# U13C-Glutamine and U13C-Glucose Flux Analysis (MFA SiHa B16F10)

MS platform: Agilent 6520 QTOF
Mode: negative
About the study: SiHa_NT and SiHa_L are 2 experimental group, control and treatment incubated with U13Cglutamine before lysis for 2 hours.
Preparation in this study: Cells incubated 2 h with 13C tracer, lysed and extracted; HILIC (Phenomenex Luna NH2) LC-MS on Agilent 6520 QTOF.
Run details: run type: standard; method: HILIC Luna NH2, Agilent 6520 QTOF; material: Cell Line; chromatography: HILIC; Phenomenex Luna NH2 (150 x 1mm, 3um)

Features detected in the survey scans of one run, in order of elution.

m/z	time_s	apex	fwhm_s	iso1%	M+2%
491.301	1622	1.5e3	31	-	-
671.371	1622	1.4e3	27	-	-
725.404	1622	1.3e3	24	-	-
731.384	1622	1.2e3	31	-	-
488.269	1622	1.2e3	16	-	-
777.383	1622	1.2e3	8	-	-
462.262	1622	1.2e3	9	-	-
863.441	1622	1.1e3	7	-	-
759.391	1622	1.1e3	15	-	-
805.407	1622	1.1e3	12	-	-
532.308	1622	1.0e3	10	-	-
727.391	1623	1.6e3	17	-	-
729.386	1623	1.5e3	13	-	-
626.342	1623	1.4e3	11	-	-
880.020	1623	1.3e3	22	-	-
893.443	1623	1.2e3	6	-	-
502.299	1623	1.2e3	7	-	-
761.396	1623	1.1e3	6	-	-
311.227	1624	1.8e3	16	-	-
277.126	1624	1.6e3	7	-	-
649.374	1624	1.5e3	15	-	-
623.361	1624	1.5e3	28	-	-
909.452	1624	1.4e3	17	72	-
313.239	1624	1.2e3	10	-	-
417.260	1624	1.2e3	18	-	-
783.432	1624	1.2e3	17	-	-
743.393	1624	1.1e3	19	-	-
594.318	1624	1.1e3	8	-	-
774.393	1624	1.1e3	25	-	-
843.429	1624	1.1e3	5	-	-
674.366	1624	1.0e3	6	-	-
792.408	1624	1.0e3	5	-	-
723.374	1624	9.5e2	9	-	-
583.327	1624	9.4e2	8	-	-
837.428	1624	9.2e2	7	-	-
236.182	1625	1.8e3	14	-	-
171.142	1625	1.4e3	19	-	-
421.017	1625	1.3e3	15	-	-
490.286	1625	1.1e3	10	-	-
966.503	1625	9.7e2	7	-	-
701.382	1626	1.7e3	28	-	-
377.197	1626	1.7e3	26	-	-
643.368	1626	1.7e3	20	-	-
461.285	1626	1.6e3	13	-	-
293.178	1626	1.3e3	11	-	-
497.289	1626	1.3e3	6	-	-
466.282	1626	1.3e3	19	-	-
755.414	1626	1.3e3	10	-	-
751.378	1626	1.3e3	17	-	-
621.360	1626	1.2e3	17	-	-
537.186	1626	1.2e3	16	-	-
775.409	1626	1.1e3	12	-	-
713.378	1626	1.1e3	6	-	-
735.372	1626	1.0e3	19	-	-
968.475	1626	1.0e3	8	-	-
369.126	1627	2.3e3	21	-	-
60.023	1627	2.0e3	24	-	-
911.447	1627	1.7e3	6	-	-
669.378	1627	1.6e3	10	-	-
489.290	1627	1.6e3	5	-	-
659.366	1627	1.5e3	25	-	-
651.364	1627	1.4e3	29	-	-
315.255	1627	1.2e3	9	-	-
329.233	1627	1.2e3	9	-	-
1137.511	1627	1.2e3	5	-	-
409.994	1627	1.2e3	10	-	-
293.187	1627	1.1e3	8	-	-
656.354	1628	1.7e3	23	-	-
700.376	1628	1.5e3	18	-	-
418.245	1628	1.4e3	26	-	-
553.342	1628	1.4e3	9	-	-
410.088	1628	1.4e3	4	-	-
511.300	1628	1.4e3	35	-	-
982.997	1628	1.3e3	8	-	-
849.440	1628	1.3e3	8	-	-
505.290	1628	1.3e3	12	-	-
274.110	1628	1.2e3	9	-	-
718.372	1628	1.1e3	11	-	-
539.177	1628	1.1e3	20	-	-
737.381	1628	1.1e3	8	-	-
539.310	1628	1.1e3	19	-	-
462.268	1628	1.1e3	6	-	-
391.228	1628	1.0e3	9	-	-
591.334	1628	1.0e3	7	-	-
488.280	1628	9.9e2	7	-	-
914.479	1628	9.7e2	9	-	-
714.370	1628	9.6e2	9	-	-
283.268	1628	9.6e2	11	-	-
401.154	1629	2.1e3	15	-	-
817.437	1629	1.4e3	18	-	-
785.422	1629	1.2e3	13	-	-
821.406	1629	1.0e3	7	-	-
670.358	1629	1.0e3	4	-	-
383.217	1629	1.0e3	19	-	-
607.380	1630	2.1e3	75	-	-
519.327	1630	1.8e3	34	-	-
199.176	1630	1.7e3	9	-	-
269.220	1630	1.6e3	10	-	-
476.294	1630	1.6e3	27	-	-
1091.888	1630	1.6e3	6	-	-
